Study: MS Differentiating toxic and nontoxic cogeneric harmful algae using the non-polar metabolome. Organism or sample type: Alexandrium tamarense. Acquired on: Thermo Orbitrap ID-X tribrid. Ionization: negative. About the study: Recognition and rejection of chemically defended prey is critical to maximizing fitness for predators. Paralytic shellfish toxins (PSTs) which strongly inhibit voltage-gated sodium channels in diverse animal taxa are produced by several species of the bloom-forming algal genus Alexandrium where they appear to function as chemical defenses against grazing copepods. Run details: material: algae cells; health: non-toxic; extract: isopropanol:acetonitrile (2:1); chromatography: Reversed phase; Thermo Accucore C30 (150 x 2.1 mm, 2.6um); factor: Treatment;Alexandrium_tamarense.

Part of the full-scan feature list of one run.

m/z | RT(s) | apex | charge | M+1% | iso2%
659.445 | 220 | 1.2e5 | - | - | -
192.989 | 220 | 1.1e5 | - | - | -
455.014 | 220 | 1.1e5 | - | - | -
1666.961 | 220 | 8.1e4 | - | - | -
621.521 | 220 | 8.1e4 | - | - | -
867.530 | 221 | 3.4e5 | 1 | 58 | -
455.422 | 221 | 2.0e5 | 1 | 30 | -
949.534 | 221 | 1.4e5 | 1 | 61 | -
958.611 | 221 | 1.4e5 | 1 | 60 | -
437.023 | 221 | 1.0e5 | - | - | -
735.465 | 221 | 9.7e4 | - | - | -
231.932 | 221 | 8.9e4 | - | - | -
1045.576 | 221 | 8.6e4 | 1 | 79 | -
700.492 | 222 | 1.0e5 | - | - | -
487.020 | 222 | 1.0e5 | - | - | -
862.566 | 222 | 9.8e4 | - | - | -
647.453 | 222 | 9.4e4 | - | - | -
693.429 | 222 | 4.8e5 | 1 | 45 | 31
299.099 | 222 | 4.3e5 | 1 | 13 | -
293.176 | 222 | 2.9e5 | - | - | -
913.498 | 222 | 2.3e5 | 1 | 63 | -
795.523 | 222 | 2.0e5 | - | - | -
811.498 | 222 | 2.0e5 | 1 | 40 | -
897.642 | 222 | 1.2e5 | 1 | 81 | -
241.011 | 222 | 9.6e4 | - | - | -
405.071 | 222 | 8.5e4 | - | - | -
341.145 | 222 | 8.4e4 | - | - | -
817.514 | 223 | 4.2e5 | 1 | 53 | -
1361.919 | 223 | 3.1e5 | 1 | 100 | 45
986.577 | 223 | 2.1e5 | 1 | 57 | -
159.975 | 223 | 1.8e5 | - | - | -
664.516 | 223 | 1.5e5 | 1 | 40 | -
1030.512 | 223 | 1.5e5 | - | - | -
845.542 | 223 | 1.5e5 | 1 | 45 | -
749.515 | 223 | 1.4e5 | - | - | -
824.572 | 223 | 1.3e5 | 1 | 39 | -
993.596 | 223 | 1.3e5 | 1 | 62 | -
788.533 | 223 | 1.2e5 | - | - | -
981.487 | 223 | 1.2e5 | 1 | 94 | -
903.640 | 223 | 1.1e5 | - | - | -
1389.911 | 223 | 9.1e4 | - | - | -
513.465 | 223 | 8.7e4 | - | - | -
1218.747 | 223 | 8.6e4 | - | - | -
807.501 | 223 | 8.5e4 | - | - | -
979.544 | 223 | 8.2e4 | - | - | -
863.600 | 223 | 4.0e5 | 1 | 80 | -
686.477 | 223 | 3.3e5 | 1 | 37 | -
345.104 | 223 | 2.0e5 | - | - | -
720.448 | 223 | 1.6e5 | 1 | 39 | -
968.684 | 223 | 1.2e5 | - | - | -
259.002 | 223 | 1.1e5 | - | - | -
815.453 | 224 | 3.2e5 | 1 | 60 | 17
695.526 | 224 | 1.7e5 | 1 | 51 | -
814.456 | 224 | 1.1e5 | - | - | -
440.998 | 224 | 8.9e4 | - | - | -
479.091 | 224 | 8.5e4 | - | - | -
1161.636 | 224 | 2.7e5 | 1 | 49 | -
861.499 | 224 | 2.3e5 | 1 | 57 | -
823.569 | 224 | 2.0e5 | - | - | -
806.498 | 224 | 1.7e5 | - | - | -
291.008 | 224 | 1.3e5 | - | - | -
811.516 | 224 | 1.3e5 | - | - | -
1081.501 | 224 | 1.3e5 | - | - | -
1307.639 | 224 | 1.2e5 | 1 | 74 | -
323.013 | 224 | 1.2e5 | - | - | -
783.482 | 224 | 1.1e5 | - | - | -
715.500 | 224 | 1.1e5 | - | - | -
1027.566 | 224 | 9.7e4 | 1 | 54 | -
465.018 | 224 | 8.9e4 | - | - | -
218.989 | 224 | 8.4e4 | - | - | -
569.022 | 224 | 8.2e4 | - | - | -
1126.661 | 224 | 8.2e4 | - | - | -
933.539 | 225 | 3.9e5 | 1 | 69 | 21
1031.561 | 225 | 1.4e5 | 1 | 86 | -
1043.561 | 225 | 1.3e5 | 1 | 80 | -
688.516 | 225 | 1.0e5 | - | - | -
505.011 | 225 | 9.0e4 | - | - | -
969.688 | 225 | 8.4e4 | - | - | -
907.635 | 225 | 8.0e4 | - | - | -
887.514 | 225 | 4.9e5 | 1 | 53 | 14
816.519 | 225 | 2.9e5 | 1 | 42 | -
635.453 | 225 | 2.9e5 | 1 | 34 | -
963.549 | 225 | 2.7e5 | 1 | 69 | -
842.579 | 225 | 2.6e5 | 1 | 49 | -
794.489 | 225 | 2.0e5 | - | - | -
882.610 | 225 | 1.8e5 | 1 | 79 | -
902.637 | 225 | 1.6e5 | - | - | -
809.498 | 225 | 1.4e5 | 1 | 70 | -
670.482 | 225 | 1.2e5 | - | - | -
933.504 | 225 | 1.1e5 | - | - | -
649.422 | 225 | 9.3e4 | - | - | -
358.994 | 225 | 8.9e4 | - | - | -
226.995 | 225 | 8.4e4 | - | - | -
793.503 | 226 | 5.2e5 | 1 | 49 | 27
813.480 | 226 | 3.9e5 | 1 | 50 | -
1071.633 | 226 | 3.7e5 | 1 | 53 | -
811.464 | 226 | 3.5e5 | 1 | 24 | -
816.564 | 226 | 3.4e5 | - | - | -
748.498 | 226 | 3.3e5 | - | - | -
789.516 | 226 | 2.7e5 | 1 | 49 | -
916.595 | 226 | 2.5e5 | - | - | -
698.469 | 226 | 1.5e5 | - | - | -
373.010 | 226 | 1.5e5 | - | - | -
781.502 | 226 | 1.3e5 | - | - | -
634.505 | 226 | 1.2e5 | - | - | -
815.532 | 226 | 1.2e5 | 1 | 52 | 102
830.497 | 226 | 1.2e5 | - | - | -
606.474 | 226 | 1.2e5 | - | - | -
1027.583 | 226 | 8.4e4 | - | - | -
905.544 | 227 | 4.1e5 | 1 | 71 | 20
916.535 | 227 | 2.8e5 | - | - | -
727.500 | 227 | 1.9e5 | 1 | 55 | -
655.458 | 227 | 1.6e5 | - | - | -
765.516 | 227 | 1.5e5 | 1 | 57 | -
719.487 | 227 | 1.5e5 | - | - | -
911.482 | 227 | 1.4e5 | - | - | -
830.535 | 227 | 8.6e4 | - | - | -
519.027 | 227 | 8.2e4 | - | - | -
705.489 | 228 | 2.7e5 | 1 | 51 | -
1713.183 | 228 | 1.1e5 | - | - | -
667.469 | 228 | 1.0e5 | - | - | -
1455.056 | 228 | 9.2e4 | - | - | -
958.574 | 228 | 1.0e5 | - | - | -
1897.246 | 229 | 1.2e5 | 1 | 156 | 83
750.519 | 229 | 8.2e4 | - | - | -
719.495 | 230 | 4.8e5 | 1 | 54 | 11
1712.180 | 230 | 1.4e5 | - | - | -
739.516 | 230 | 8.0e4 | - | - | -
784.574 | 230 | 2.9e5 | 1 | 38 | 22
921.539 | 230 | 1.4e5 | - | - | -
597.452 | 230 | 1.3e5 | 1 | 40 | -
837.652 | 231 | 1.4e5 | - | - | -
1680.196 | 231 | 1.3e5 | 1 | 77 | -
1468.090 | 231 | 1.2e5 | 1 | 97 | -
1519.091 | 231 | 8.3e4 | 1 | 77 | -
593.432 | 231 | 8.3e4 | - | - | -
851.624 | 232 | 1.3e5 | - | - | -
785.558 | 232 | 8.8e4 | 1 | 71 | -
785.565 | 232 | 1.7e5 | 1 | 36 | -
1544.161 | 232 | 1.2e5 | 1 | 97 | 50
1714.186 | 232 | 8.0e4 | - | - | -
719.487 | 233 | 4.5e5 | 1 | 45 | -
1679.193 | 233 | 1.5e5 | - | - | -
1505.071 | 233 | 4.7e5 | 1 | 94 | 58
784.563 | 233 | 1.7e5 | - | - | -
1546.100 | 233 | 1.6e5 | - | - | -
742.503 | 233 | 1.5e5 | - | - | -
586.331 | 234 | 1.1e5 | - | - | -
327.233 | 234 | 8.9e4 | - | - | -
746.542 | 234 | 8.8e4 | - | - | -
972.627 | 234 | 3.0e5 | 1 | 58 | 17
756.518 | 234 | 9.9e4 | 1 | 75 | -
695.445 | 234 | 8.1e4 | - | - | -
705.474 | 235 | 4.0e5 | 1 | 51 | -
749.480 | 235 | 3.3e5 | 1 | 46 | -
793.559 | 235 | 1.0e5 | 1 | 37 | -
748.484 | 235 | 9.0e4 | - | - | -
811.475 | 235 | 3.0e5 | 1 | 50 | -
875.562 | 235 | 2.1e5 | 1 | 49 | -
745.511 | 235 | 2.0e5 | 1 | 44 | 39
631.334 | 235 | 1.8e5 | - | - | -
837.585 | 235 | 1.6e5 | 1 | 45 | -
1552.069 | 235 | 1.5e5 | 1 | 81 | 79
585.328 | 236 | 5.3e5 | 1 | 24 | 18
669.450 | 236 | 4.0e5 | 1 | 38 | -
1615.129 | 236 | 3.6e5 | 1 | 111 | 68
1487.983 | 236 | 1.5e5 | 1 | 86 | 59
819.451 | 236 | 1.2e5 | - | - | -
622.460 | 236 | 1.0e5 | - | - | -
586.484 | 236 | 8.2e4 | - | - | -
609.037 | 236 | 8.0e4 | - | - | -
1624.114 | 236 | 1.7e5 | 1 | 110 | -
736.493 | 236 | 8.6e4 | - | - | -
843.412 | 237 | 1.6e5 | 1 | 46 | -
674.476 | 237 | 1.4e5 | 1 | 40 | -
929.525 | 238 | 3.8e5 | 1 | 53 | -
1013.514 | 238 | 2.9e5 | 1 | 81 | 26
878.528 | 238 | 2.6e5 | 1 | 55 | -
1780.147 | 238 | 2.2e5 | 1 | 115 | 54
871.558 | 238 | 2.2e5 | 1 | 59 | -
975.516 | 238 | 2.0e5 | 1 | 59 | -
1433.003 | 238 | 1.9e5 | 1 | 83 | -
1043.561 | 238 | 1.7e5 | 1 | 85 | -
887.534 | 238 | 1.0e5 | 1 | 83 | -
964.463 | 238 | 8.0e4 | - | - | -
996.658 | 238 | 3.4e5 | 1 | 76 | 35
1654.053 | 238 | 2.6e5 | 1 | 80 | 47
173.436 | 238 | 1.8e5 | - | - | -
863.530 | 238 | 1.6e5 | 1 | 78 | -
1459.018 | 238 | 1.2e5 | - | - | -
1167.927 | 238 | 9.5e4 | 1 | 88 | -
861.535 | 238 | 8.9e4 | 1 | 80 | -
1002.568 | 238 | 8.6e4 | - | - | -
765.483 | 239 | 4.6e5 | 1 | 26 | -
1567.092 | 239 | 2.1e5 | 1 | 124 | 82
1123.664 | 239 | 1.1e5 | 1 | 63 | -
811.464 | 239 | 9.3e4 | - | - | -
597.452 | 239 | 4.9e5 | 1 | 39 | -
772.514 | 239 | 2.2e5 | 1 | 55 | -
623.467 | 239 | 1.1e5 | - | - | -
